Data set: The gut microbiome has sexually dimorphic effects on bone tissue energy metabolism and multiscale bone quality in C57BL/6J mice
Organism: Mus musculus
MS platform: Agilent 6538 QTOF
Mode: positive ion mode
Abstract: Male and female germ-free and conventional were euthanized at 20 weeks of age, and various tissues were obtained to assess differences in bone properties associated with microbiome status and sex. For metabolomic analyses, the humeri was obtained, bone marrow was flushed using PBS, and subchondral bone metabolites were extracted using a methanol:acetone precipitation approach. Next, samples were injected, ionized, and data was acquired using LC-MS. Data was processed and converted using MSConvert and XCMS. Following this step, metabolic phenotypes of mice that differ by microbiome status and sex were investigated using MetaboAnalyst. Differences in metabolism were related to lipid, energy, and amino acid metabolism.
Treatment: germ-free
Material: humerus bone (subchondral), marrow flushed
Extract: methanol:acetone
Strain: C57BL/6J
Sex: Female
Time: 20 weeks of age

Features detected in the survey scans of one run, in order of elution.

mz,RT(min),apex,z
282.277,0.10,5.7e2,-
305.154,0.10,1.4e3,-
120.983,0.18,5.8e3,-
144.977,0.18,4.5e3,-
702.850,0.18,3.6e3,-
838.824,0.18,2.9e3,-
312.033,0.18,2.8e3,-
217.041,0.18,2.6e3,-
243.936,0.18,2.6e3,-
227.950,0.18,2.0e3,-
437.183,0.18,1.9e3,-
389.243,0.18,1.8e3,-
226.210,0.18,1.4e3,-
212.196,0.18,1.3e3,-
226.152,0.21,7.0e3,-
184.972,0.21,4.7e3,-
176.136,0.21,4.1e3,-
167.147,0.21,3.3e3,-
128.140,0.21,2.4e3,-
298.022,0.21,2.4e3,-
204.053,0.21,2.4e3,-
122.156,0.21,2.3e3,-
906.814,0.21,1.8e3,-
216.918,0.21,1.7e3,-
355.272,0.21,9.6e2,-
270.969,0.23,4.7e3,-
231.053,0.23,3.9e3,-
123.135,0.23,3.0e3,-
111.088,0.23,2.8e3,-
319.138,0.23,2.6e3,-
162.008,0.23,2.0e3,-
230.979,0.23,1.7e3,-
268.257,0.23,1.6e3,-
203.026,0.23,1.5e3,-
288.074,0.23,1.2e3,-
245.127,0.23,1.1e3,-
566.880,0.25,4.8e3,-
634.865,0.25,4.1e3,-
146.978,0.25,2.1e3,-
166.128,0.25,1.5e3,-
369.252,0.25,1.4e3,-
147.087,0.25,1.3e3,-
134.093,0.27,6.8e3,-
430.908,0.27,6.7e3,-
125.087,0.27,5.5e3,-
298.965,0.27,4.0e3,-
256.957,0.27,3.6e3,-
164.139,0.27,3.1e3,-
107.070,0.27,2.8e3,-
269.985,0.27,2.4e3,-
124.132,0.27,2.1e3,-
542.919,0.27,1.2e3,-
167.152,0.30,2.9e3,-
191.024,0.30,1.7e3,-
267.113,0.30,1.2e3,-
498.891,0.32,5.5e3,-
245.095,0.32,2.3e3,-
141.134,0.32,1.9e3,-
121.086,0.34,6.2e3,-
104.104,0.34,3.2e3,-
323.039,0.34,1.8e3,-
311.002,0.34,1.5e3,-
131.959,0.36,3.2e3,-
161.013,0.36,2.9e3,-
188.026,0.36,2.8e3,-
268.958,0.36,2.5e3,-
974.800,0.36,1.4e3,-
104.012,0.36,9.9e2,-
130.155,0.39,5.2e3,-
270.975,0.39,5.0e3,-
770.841,0.39,2.8e3,-
252.965,0.39,2.2e3,-
305.148,0.41,4.8e3,-
176.035,0.41,3.1e3,-
515.882,0.41,1.4e3,-
295.147,0.43,3.2e3,-
291.110,0.43,3.1e3,-
204.058,0.43,2.1e3,-
120.078,0.43,1.8e3,-
162.047,0.46,6.4e3,-
147.087,0.46,1.8e3,-
214.136,0.48,6.4e3,-
175.030,0.48,5.9e3,-
134.016,0.48,5.6e3,-
107.965,0.48,4.0e3,-
255.054,0.48,3.5e3,-
135.102,0.48,2.3e3,-
298.022,0.48,2.2e3,-
158.013,0.48,1.7e3,-
315.187,0.48,1.7e3,-
217.077,0.50,3.3e3,-
289.119,0.50,2.1e3,-
165.009,0.50,1.8e3,-
178.154,0.50,1.3e3,-
139.121,0.52,3.6e3,-
126.973,0.52,1.3e3,-
231.058,0.55,3.4e3,-
198.993,0.55,1.8e3,-
289.155,0.55,1.7e3,-
329.100,0.55,1.6e3,-
